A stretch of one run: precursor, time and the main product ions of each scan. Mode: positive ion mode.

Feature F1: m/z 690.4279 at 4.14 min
Peak m/z | height
--- | ---
89.0581 | 8
133.0839 | 7
177.1099 | 3
215.1261 | 62
216.1298 | 7
217.1314 | 1
241.1419 | 3
259.1537 | 9
260.1533 | 2
303.1783 | 9
304.1737 | 1
347.2032 | 4
391.2336 | 3
435.2616 | 1
655.3940 | 8
656.3913 | 3
673.3987 | 14
674.4073 | 5
690.4282 | 100

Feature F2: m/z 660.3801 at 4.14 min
Peak m/z | height
--- | ---
80.0557 | 13
89.0582 | 54
124.0760 | 12
133.0812 | 43
145.0177 | 11
177.1090 | 33
185.1163 | 16
188.1010 | 39
215.1261 | 60
216.1266 | 17
235.7901 | 13
302.0144 | 24
305.1463 | 23
405.2343 | 12
579.3394 | 15
597.0743 | 12
597.3350 | 12
643.3543 | 19
653.3701 | 12
656.7288 | 14
658.3808 | 46
660.3785 | 100

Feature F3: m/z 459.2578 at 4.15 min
Peak m/z | height
--- | ---
121.0258 | 3
125.0934 | 4
133.0815 | 9
146.0867 | 6
152.1621 | 4
153.0608 | 5
158.8795 | 5
188.1005 | 5
235.0956 | 3
242.0915 | 4
249.0927 | 4
279.1621 | 4
299.1699 | 3
322.2370 | 7
337.2079 | 4
344.7789 | 5
358.7206 | 4
381.2056 | 3
389.9952 | 3
393.1855 | 3
442.2902 | 3
459.2549 | 100

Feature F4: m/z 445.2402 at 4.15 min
Peak m/z | height
--- | ---
128.0725 | 5
136.9702 | 5
147.1154 | 6
165.1103 | 4
178.1239 | 4
189.1624 | 9
205.1407 | 4
255.2027 | 5
259.0476 | 5
283.9678 | 4
367.2437 | 6
427.2249 | 4
428.2629 | 5
428.3159 | 100
429.3151 | 30
430.2470 | 4
430.3254 | 12
431.3235 | 4
435.2111 | 4
443.2061 | 5
443.2403 | 5
445.2388 | 57

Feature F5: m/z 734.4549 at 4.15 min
Peak m/z | height
--- | ---
87.0427 | 2
89.0589 | 6
133.0839 | 6
134.0848 | 2
171.0981 | 2
177.1111 | 5
197.1143 | 4
215.1270 | 64
216.1297 | 10
241.1385 | 3
259.1521 | 13
260.1556 | 3
303.1769 | 4
347.2039 | 4
391.2313 | 2
699.4189 | 5
717.4302 | 11
718.4356 | 3
720.7564 | 1
732.9157 | 1
734.4555 | 100

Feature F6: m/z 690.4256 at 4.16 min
Peak m/z | height
--- | ---
89.0579 | 10
133.0843 | 8
134.0934 | 3
135.0789 | 5
175.0971 | 4
197.1192 | 7
215.1269 | 100
216.1305 | 20
217.1319 | 5
241.1379 | 4
259.1516 | 14
303.1786 | 17
347.2064 | 9
348.2097 | 3
391.2333 | 5
435.2472 | 3
591.4025 | 3
655.3928 | 6
656.3998 | 4
673.4001 | 6
674.3972 | 8
690.4260 | 92

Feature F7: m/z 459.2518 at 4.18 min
Peak m/z | height
--- | ---
87.0431 | 60
89.0576 | 93
102.0673 | 73
103.0377 | 75
109.0634 | 55
121.1046 | 90
139.0758 | 78
155.0962 | 90
177.1145 | 55
200.1321 | 57
203.1763 | 93
212.8883 | 57
234.9686 | 63
249.1435 | 55
252.7803 | 60
279.0659 | 68
284.0694 | 60
306.9995 | 63
403.3312 | 73
449.2396 | 100
456.7493 | 65
457.2646 | 63

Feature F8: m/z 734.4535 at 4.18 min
Peak m/z | height
--- | ---
89.0578 | 9
125.0955 | 3
133.0830 | 6
134.0867 | 2
197.1148 | 3
215.1264 | 65
216.1307 | 3
241.1439 | 2
259.1514 | 11
276.1752 | 2
285.1653 | 2
303.1781 | 9
304.1820 | 2
347.2068 | 6
391.2314 | 3
551.3058 | 2
699.4228 | 4
700.4319 | 2
717.4265 | 9
718.4281 | 5
720.4512 | 2
734.4537 | 100

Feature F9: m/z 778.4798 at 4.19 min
Peak m/z | height
--- | ---
89.0580 | 12
125.0953 | 4
133.0841 | 14
134.0893 | 3
171.0966 | 3
177.1110 | 4
197.1113 | 2
215.1261 | 86
216.1293 | 13
241.1456 | 3
259.1530 | 12
260.1563 | 5
303.1801 | 11
304.1762 | 3
347.2020 | 4
373.2139 | 3
391.2336 | 4
661.4304 | 2
743.4362 | 4
761.4537 | 9
762.4647 | 2
778.4792 | 100

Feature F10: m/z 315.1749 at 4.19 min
Peak m/z | height
--- | ---
118.0646 | 6
143.0011 | 6
155.8619 | 8
159.0798 | 7
185.0995 | 6
192.8612 | 7
201.1353 | 6
212.1857 | 11
214.1092 | 6
229.1369 | 8
239.1326 | 6
241.1037 | 7
243.0363 | 7
248.8999 | 6
253.1397 | 9
255.0356 | 6
255.1143 | 8
262.9146 | 6
271.1595 | 7
289.1516 | 13
313.1798 | 6
315.1761 | 100

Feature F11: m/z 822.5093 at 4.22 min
Peak m/z | height
--- | ---
89.0592 | 8
133.0820 | 16
177.1111 | 8
197.1180 | 6
215.1258 | 92
216.1316 | 8
241.1437 | 5
259.1519 | 15
303.1765 | 11
309.2996 | 3
331.0152 | 3
345.1898 | 4
347.2114 | 8
352.6540 | 3
392.2346 | 3
523.2996 | 5
528.9592 | 3
582.2136 | 3
805.5038 | 10
806.4814 | 6
819.3854 | 3
822.5039 | 100

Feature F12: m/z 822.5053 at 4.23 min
Peak m/z | height
--- | ---
89.0603 | 3
133.0831 | 6
144.0752 | 2
173.1293 | 2
177.1061 | 3
197.1114 | 3
215.1256 | 62
216.1299 | 7
241.1421 | 3
259.1497 | 15
260.1592 | 2
286.1690 | 2
303.1804 | 8
304.1783 | 2
347.1969 | 8
523.2957 | 2
633.2846 | 2
734.7485 | 2
805.4813 | 7
806.4775 | 2
820.5105 | 2
822.5060 | 100

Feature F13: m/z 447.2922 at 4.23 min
Peak m/z | height
--- | ---
125.0937 | 5
188.0897 | 3
193.0537 | 5
224.1614 | 3
237.1498 | 3
253.1845 | 4
255.2046 | 5
271.2039 | 3
329.1421 | 4
343.2079 | 3
359.0362 | 3
383.2195 | 3
385.0949 | 3
396.0459 | 3
399.2972 | 3
427.7405 | 3
428.3144 | 30
429.3212 | 9
430.3014 | 3
430.3303 | 6
445.2486 | 4
447.2921 | 100

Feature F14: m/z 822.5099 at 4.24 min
Peak m/z | height
--- | ---
89.0574 | 4
133.0801 | 5
134.0845 | 4
177.1094 | 11
197.1133 | 5
215.1248 | 66
216.1319 | 12
241.1357 | 7
259.1472 | 6
260.1509 | 5
303.1784 | 7
317.1451 | 3
347.2099 | 3
519.2954 | 4
556.3322 | 3
743.0825 | 4
787.4601 | 6
805.4813 | 9
806.4858 | 6
819.3636 | 3
820.4521 | 5
822.5081 | 100

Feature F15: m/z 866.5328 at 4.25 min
Peak m/z | height
--- | ---
89.0581 | 11
133.0836 | 12
205.1492 | 4
215.1273 | 100
216.1297 | 4
241.1460 | 7
259.1555 | 10
289.2604 | 3
303.1770 | 15
329.1996 | 5
345.1916 | 3
347.2072 | 11
348.9822 | 3
462.1734 | 3
524.3268 | 4
559.8463 | 3
674.1602 | 3
754.8859 | 4
831.4884 | 6
849.5073 | 5
850.5230 | 5
866.5377 | 77

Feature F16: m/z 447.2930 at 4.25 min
Peak m/z | height
--- | ---
89.0562 | 4
125.0919 | 6
133.1009 | 5
149.0213 | 10
161.1323 | 8
169.1247 | 6
193.0478 | 14
215.1256 | 13
216.1269 | 6
229.1184 | 5
237.0767 | 13
337.1789 | 5
361.2097 | 8
405.2214 | 6
427.2408 | 21
427.7396 | 10
428.3171 | 43
429.3175 | 11
430.3219 | 17
431.3332 | 6
445.2287 | 13
447.2925 | 100

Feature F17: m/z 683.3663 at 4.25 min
Peak m/z | height
--- | ---
126.0962 | 14
178.0823 | 12
194.1120 | 16
204.0811 | 17
204.1061 | 14
220.0925 | 32
222.1069 | 17
266.1025 | 100
267.1073 | 18
293.1828 | 35
303.1714 | 66
304.1692 | 22
319.2041 | 18
329.1860 | 18
343.1628 | 13
344.1676 | 12
391.1848 | 82
392.1920 | 22
407.2178 | 20
417.0522 | 12
680.9006 | 19
681.3736 | 23

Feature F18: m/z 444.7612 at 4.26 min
Peak m/z | height
--- | ---
89.0578 | 16
117.0879 | 10
121.0736 | 19
125.0972 | 10
128.0681 | 18
133.0858 | 10
146.0925 | 7
193.0482 | 10
197.1115 | 12
215.1251 | 48
221.1462 | 10
223.1352 | 8
237.0755 | 10
251.1434 | 13
361.7029 | 9
383.2141 | 8
386.0942 | 7
425.3186 | 7
427.2461 | 31
428.3130 | 100
429.3152 | 33
443.2231 | 10

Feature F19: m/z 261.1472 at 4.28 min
Peak m/z | height
--- | ---
110.0692 | 44
125.0293 | 56
133.0616 | 100
134.0623 | 48
159.0197 | 48
179.0121 | 40
220.1243 | 52
230.0613 | 48
258.0942 | 46

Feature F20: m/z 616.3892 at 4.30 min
Peak m/z | height
--- | ---
89.0586 | 24
133.0821 | 26
177.1135 | 16
204.9716 | 15
210.9196 | 25
229.1418 | 78
230.1438 | 19
243.9367 | 20
245.9352 | 35
247.9321 | 18
267.9348 | 20
273.1677 | 15
274.9281 | 18
289.9398 | 35
331.9605 | 16
393.9689 | 25
455.9853 | 17
475.9929 | 22
477.9917 | 27
599.3639 | 21
613.3464 | 24
616.3959 | 100

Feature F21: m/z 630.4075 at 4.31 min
Peak m/z | height
--- | ---
80.0539 | 6
83.0764 | 5
89.0583 | 11
131.0881 | 4
133.0830 | 5
177.1093 | 12
196.0823 | 4
199.1316 | 100
200.1352 | 12
202.1429 | 5
229.1387 | 6
243.1496 | 6
276.0564 | 5
279.1463 | 5
292.8405 | 6
342.1917 | 4
420.2446 | 4
463.2720 | 7
507.3073 | 5
595.3677 | 18
596.3792 | 7
630.4095 | 53

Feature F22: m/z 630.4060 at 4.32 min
Peak m/z | height
--- | ---
89.0571 | 14
124.0799 | 7
133.0874 | 11
146.0901 | 4
177.1084 | 5
199.1304 | 100
200.1344 | 3
201.1385 | 6
203.1364 | 3
229.1428 | 4
257.1566 | 4
273.1666 | 5
287.1831 | 5
386.1679 | 3
520.2672 | 3
592.7043 | 4
595.3699 | 10
596.3744 | 4
610.4113 | 3
614.3327 | 3
627.3311 | 5
630.4044 | 61

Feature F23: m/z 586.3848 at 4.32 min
Peak m/z | height
--- | ---
89.0632 | 6
102.0723 | 5
109.0980 | 4
117.0928 | 5
124.0769 | 5
131.0679 | 5
133.0883 | 11
197.1498 | 4
199.1303 | 100
200.1332 | 18
215.1257 | 14
229.1548 | 4
287.2191 | 4
299.1451 | 5
331.2000 | 5
384.1302 | 5
386.9656 | 4
445.2431 | 5
507.3108 | 5
551.3412 | 13
552.3348 | 7
586.3845 | 48

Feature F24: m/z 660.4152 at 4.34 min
Peak m/z | height
--- | ---
89.0603 | 32
133.0843 | 16
139.1093 | 8
166.0861 | 10
188.1077 | 11
204.0719 | 10
223.0761 | 8
224.2132 | 11
229.1399 | 100
230.1425 | 24
255.1512 | 10
273.1733 | 27
317.1950 | 20
318.2021 | 9
355.2380 | 8
450.7354 | 9
473.0627 | 8
525.9922 | 10
625.3876 | 12
643.3841 | 18
657.3524 | 9
660.4151 | 76

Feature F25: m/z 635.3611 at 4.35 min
Peak m/z | height
--- | ---
80.0521 | 4
89.0579 | 7
115.0759 | 5
124.0765 | 2
133.0839 | 5
146.0932 | 3
155.1000 | 5
168.1059 | 2
177.1112 | 6
199.1311 | 21
213.1468 | 2
221.1323 | 2
287.1805 | 2
358.1439 | 2
367.1925 | 2
472.2749 | 3
630.3803 | 2
631.3040 | 2
632.3927 | 3
633.2365 | 2
633.3462 | 6
635.3619 | 100

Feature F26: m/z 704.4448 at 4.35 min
Peak m/z | height
--- | ---
89.0588 | 6
131.0082 | 7
133.0840 | 9
164.9164 | 5
167.0801 | 7
211.1371 | 7
229.1400 | 100
230.1472 | 19
273.1724 | 19
274.9076 | 5
293.8145 | 7
317.1999 | 11
325.1525 | 7
454.2134 | 7
641.2787 | 5
685.4880 | 6
687.4354 | 6
688.4072 | 10
693.3400 | 6
701.3036 | 5
701.3477 | 6
704.4417 | 65

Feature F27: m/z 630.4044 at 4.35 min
Peak m/z | height
--- | ---
89.0596 | 12
131.0679 | 5
133.0826 | 20
177.1053 | 6
192.0342 | 8
193.0555 | 5
199.1299 | 100
200.1345 | 13
221.1190 | 6
229.1596 | 6
244.1729 | 7
272.0994 | 5
298.1576 | 6
298.8594 | 10
363.2059 | 8
404.2352 | 5
508.2229 | 6
541.4852 | 6
581.3367 | 5
595.3672 | 24
628.8583 | 6
630.4050 | 75

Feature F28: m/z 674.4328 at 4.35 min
Peak m/z | height
--- | ---
103.0498 | 5
133.0803 | 7
144.0714 | 5
198.1521 | 5
199.1299 | 100
200.1335 | 7
207.1330 | 5
229.1438 | 9
241.0912 | 6
265.1630 | 8
309.1918 | 5
331.1107 | 5
332.1539 | 5
411.0345 | 5
448.1567 | 4
469.2404 | 5
537.2573 | 5
639.3907 | 10
655.3818 | 7
662.8165 | 8
671.4692 | 5
674.4305 | 86

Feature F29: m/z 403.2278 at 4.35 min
Peak m/z | height
--- | ---
105.0633 | 11
126.9386 | 7
149.1300 | 5
174.0714 | 9
193.0454 | 7
221.9362 | 6
247.9351 | 5
261.9512 | 8
280.1683 | 8
310.9380 | 7
325.2439 | 7
331.9581 | 5
336.1981 | 5
337.6904 | 7
343.0649 | 9
355.9998 | 5
358.9858 | 8
378.0947 | 8
385.0890 | 7
401.2206 | 10
401.3331 | 8
403.2308 | 100

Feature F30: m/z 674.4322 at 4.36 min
Peak m/z | height
--- | ---
89.0574 | 12
133.0851 | 17
162.0608 | 4
175.0887 | 4
177.1125 | 8
199.1322 | 100
200.1368 | 13
217.1210 | 4
229.1455 | 4
279.8160 | 4
293.1762 | 5
295.6930 | 6
397.2398 | 6
495.0412 | 4
510.2920 | 5
551.3372 | 4
571.9872 | 4
639.4019 | 21
640.4026 | 8
671.8809 | 4
672.4056 | 4
674.4305 | 74

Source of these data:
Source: Homo sapiens
Acquired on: maXis
Study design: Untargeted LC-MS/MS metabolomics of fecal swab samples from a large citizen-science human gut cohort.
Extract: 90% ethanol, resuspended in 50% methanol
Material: feces
Clinical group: unhealthy (not otherwise specified)
Dataset: AmericanGut3K dataset
Repository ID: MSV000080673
